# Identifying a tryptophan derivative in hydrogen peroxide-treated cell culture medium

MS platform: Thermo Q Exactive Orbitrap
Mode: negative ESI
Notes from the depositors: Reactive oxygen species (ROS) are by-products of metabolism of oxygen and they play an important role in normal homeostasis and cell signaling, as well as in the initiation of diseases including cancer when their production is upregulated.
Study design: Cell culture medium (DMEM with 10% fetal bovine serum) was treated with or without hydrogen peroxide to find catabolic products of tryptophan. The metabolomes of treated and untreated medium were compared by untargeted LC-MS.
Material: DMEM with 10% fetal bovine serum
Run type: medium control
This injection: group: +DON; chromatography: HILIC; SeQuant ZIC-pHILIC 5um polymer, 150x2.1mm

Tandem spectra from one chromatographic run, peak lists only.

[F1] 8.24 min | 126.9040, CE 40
51.197 38
53.805 38
68.613 35
69.179 35
76.554 42
100.566 42
126.904 999

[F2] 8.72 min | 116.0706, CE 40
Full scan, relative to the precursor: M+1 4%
50.616 222
62.680 195
73.384 221
78.261 216
94.728 186
95.488 179
116.071 999

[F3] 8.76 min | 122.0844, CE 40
55.108 157
55.240 167
67.899 200
80.232 190
100.566 247
122.084 999

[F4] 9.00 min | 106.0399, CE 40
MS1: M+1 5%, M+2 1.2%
64.018 216
65.014 212
71.021 122
79.966 145
106.040 999

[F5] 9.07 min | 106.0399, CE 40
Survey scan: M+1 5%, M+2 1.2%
62.679 184
65.013 999
66.149 135
78.336 144
98.438 138
102.227 139

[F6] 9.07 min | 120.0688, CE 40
74.350 94
88.384 111
101.399 94
120.069 999

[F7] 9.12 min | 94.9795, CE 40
76.969 999
94.979 448

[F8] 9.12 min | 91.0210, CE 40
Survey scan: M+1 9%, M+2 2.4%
59.966 111
74.990 999
75.961 131
91.021 118

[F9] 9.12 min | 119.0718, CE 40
52.059 149
54.901 164
58.967 183
62.051 182
65.938 168
74.100 210
75.956 153
80.060 143
87.050 158
88.866 181
106.032 181
113.851 162
113.910 168
113.934 165
116.980 159
119.072 999

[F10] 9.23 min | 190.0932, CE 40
75.012 221
99.054 150
127.076 341
145.128 92
150.003 95
172.069 558
188.232 111
190.093 999

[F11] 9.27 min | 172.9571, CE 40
76.969 49
86.077 34
154.946 999
172.956 153

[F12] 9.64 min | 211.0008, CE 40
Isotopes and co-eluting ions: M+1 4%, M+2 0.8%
78.958 477
96.969 129
136.169 104
211.000 999

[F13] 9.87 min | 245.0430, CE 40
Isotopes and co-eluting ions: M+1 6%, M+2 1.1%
54.076 235
67.152 184
78.820 208
99.560 221
115.447 263
140.569 222
218.536 999
218.562 461
228.864 226

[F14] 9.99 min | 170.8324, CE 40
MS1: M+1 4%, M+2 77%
50.370 46
50.421 41
56.348 39
67.723 47
85.446 40
100.565 42
132.288 45
133.879 52
170.833 999

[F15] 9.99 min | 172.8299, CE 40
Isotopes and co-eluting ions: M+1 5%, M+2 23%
94.859 60
154.946 131
157.125 63
172.830 999

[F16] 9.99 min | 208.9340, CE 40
127.248 999
132.750 859

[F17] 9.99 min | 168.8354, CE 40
54.619 58
92.022 70
168.835 999

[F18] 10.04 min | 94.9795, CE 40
50.980 386
51.263 361
56.568 392
61.996 325
78.292 537
78.966 999

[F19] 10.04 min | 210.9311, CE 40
62.963 419
78.958 999
193.033 330

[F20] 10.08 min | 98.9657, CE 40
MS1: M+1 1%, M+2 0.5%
52.170 719
54.786 869
55.392 729
65.703 853
66.817 870
69.836 908
73.581 999
80.022 890
88.390 805
96.871 770

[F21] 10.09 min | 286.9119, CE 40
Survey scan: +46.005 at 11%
93.132 815
137.112 777
148.903 730
226.275 999

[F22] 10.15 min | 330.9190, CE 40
65.468 119
92.672 124
216.930 999

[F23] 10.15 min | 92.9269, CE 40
50.913 525
67.652 544
69.835 487
82.544 515
83.399 485
88.348 491
92.927 999

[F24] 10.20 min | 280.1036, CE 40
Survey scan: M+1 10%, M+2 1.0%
51.992 781
71.922 735
77.053 745
157.132 915
186.868 999
187.008 946

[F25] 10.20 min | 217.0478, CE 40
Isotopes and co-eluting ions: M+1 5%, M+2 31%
56.568 771
78.296 776
79.089 677
93.682 795
115.361 794
122.581 693
127.520 731
134.707 705
140.553 667
157.129 861
186.998 999
210.388 739
210.416 805

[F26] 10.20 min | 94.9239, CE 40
62.679 60
76.969 999
94.924 63

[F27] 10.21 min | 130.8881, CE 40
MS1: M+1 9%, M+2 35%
62.684 101
69.172 112
70.937 130
87.951 122
130.888 999

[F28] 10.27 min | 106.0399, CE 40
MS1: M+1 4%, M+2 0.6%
86.854 550
100.566 680
106.040 999

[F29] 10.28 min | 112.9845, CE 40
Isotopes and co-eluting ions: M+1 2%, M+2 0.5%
50.029 81
59.053 87
68.995 999
99.087 83

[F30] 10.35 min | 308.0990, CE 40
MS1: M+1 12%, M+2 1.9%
172.890 319
187.014 369
217.269 999
224.201 314
232.265 349

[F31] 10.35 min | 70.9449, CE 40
50.294 761
50.552 764
50.822 999
51.307 743
51.310 731
51.592 801
55.747 769
55.973 805
56.923 680
57.122 792
57.125 818
58.599 855
60.169 779
60.172 768
62.562 759
62.706 881
63.041 724
65.428 785
68.196 891

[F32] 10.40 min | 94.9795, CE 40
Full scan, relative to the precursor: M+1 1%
76.969 999
93.111 45
94.979 442

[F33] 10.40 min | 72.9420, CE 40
51.309 999
62.678 958

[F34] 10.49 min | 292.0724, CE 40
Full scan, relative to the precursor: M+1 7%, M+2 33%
62.697 254
100.563 383
183.151 304
189.823 273
219.367 999
279.336 343

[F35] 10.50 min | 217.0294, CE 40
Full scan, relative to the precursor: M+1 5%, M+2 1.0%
69.490 832
100.530 999
145.403 953
191.870 937

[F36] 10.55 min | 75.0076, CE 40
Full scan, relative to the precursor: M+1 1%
52.671 937
56.542 773
63.914 793
63.964 999

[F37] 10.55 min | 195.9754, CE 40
54.014 823
64.133 774
69.728 799
88.390 775
93.196 786
187.001 999

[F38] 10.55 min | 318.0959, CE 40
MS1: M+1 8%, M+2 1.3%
62.057 804
69.074 865
189.818 949
226.262 999
267.819 831

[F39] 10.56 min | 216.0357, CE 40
59.454 819
65.234 803
66.571 881
69.837 949
69.929 973
71.037 814
75.321 812
87.289 868
100.246 999
115.695 897
167.787 827

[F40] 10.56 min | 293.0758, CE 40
61.200 159
100.295 181
133.886 213
217.552 999
259.372 167

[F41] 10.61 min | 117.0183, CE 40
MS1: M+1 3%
50.573 111
65.347 116
65.939 101
73.028 999
88.391 147
101.627 127
117.019 152

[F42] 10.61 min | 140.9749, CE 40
50.232 752
115.446 999

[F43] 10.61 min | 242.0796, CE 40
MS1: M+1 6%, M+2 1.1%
78.958 999
84.983 110
152.994 329
157.130 141
168.043 617
215.766 128
242.079 872

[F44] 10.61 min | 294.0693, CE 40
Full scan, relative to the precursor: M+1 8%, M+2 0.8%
52.821 117
58.451 128
65.364 116
77.228 118
118.988 136
194.416 150
217.532 999
242.080 287
249.625 131
273.473 132
279.343 143

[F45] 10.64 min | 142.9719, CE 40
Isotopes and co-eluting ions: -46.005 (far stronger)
55.244 899
57.949 788
100.562 947
103.667 999
123.026 914

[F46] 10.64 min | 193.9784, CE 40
100.570 900
112.277 915
127.682 999
149.296 828

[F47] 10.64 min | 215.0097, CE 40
69.837 246
85.732 204
94.098 222
148.281 250
187.002 310
215.009 999

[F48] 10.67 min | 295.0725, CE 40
61.615 206
75.606 182
99.392 185
100.565 195
111.832 198
141.019 196
168.759 189
217.505 999
217.532 426
226.271 238
238.624 188
254.052 170

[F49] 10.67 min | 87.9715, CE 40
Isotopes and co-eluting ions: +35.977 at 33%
55.676 712
62.681 999

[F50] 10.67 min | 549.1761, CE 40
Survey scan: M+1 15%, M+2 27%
102.999 105
136.176 114
215.054 999
215.081 715
320.148 112
391.833 123
521.881 117

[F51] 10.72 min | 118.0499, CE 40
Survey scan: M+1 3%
62.139 77
72.008 571
74.024 999
89.190 76
106.758 78
118.050 123

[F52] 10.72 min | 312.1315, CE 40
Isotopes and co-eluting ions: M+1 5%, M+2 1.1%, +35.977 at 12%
51.033 117
88.874 115
161.209 134
217.231 999
222.798 113

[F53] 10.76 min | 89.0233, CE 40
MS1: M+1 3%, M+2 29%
54.043 787
56.570 800
60.042 865
80.300 999

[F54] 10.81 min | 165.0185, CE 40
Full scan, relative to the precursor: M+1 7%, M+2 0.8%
104.909 65
105.944 67
121.028 999
165.018 98

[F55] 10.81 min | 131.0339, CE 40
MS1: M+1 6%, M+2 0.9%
65.763 287
74.822 268
87.044 999
105.049 245

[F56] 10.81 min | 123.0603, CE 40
62.996 88
75.012 689
77.027 999
123.060 168

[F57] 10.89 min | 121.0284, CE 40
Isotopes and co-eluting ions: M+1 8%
54.289 492
57.242 481
67.413 506
69.836 757
71.251 548
72.655 556
78.294 718
95.015 570
98.827 634
115.443 664
121.028 999

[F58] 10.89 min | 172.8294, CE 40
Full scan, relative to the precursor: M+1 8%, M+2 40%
63.036 37
88.700 38
116.410 38
172.830 999

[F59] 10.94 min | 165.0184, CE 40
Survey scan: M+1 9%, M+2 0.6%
73.233 83
82.456 97
97.986 83
105.263 92
121.029 166
122.032 999

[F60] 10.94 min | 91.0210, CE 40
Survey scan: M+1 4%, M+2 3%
51.996 113
59.966 119
74.990 999
75.961 205
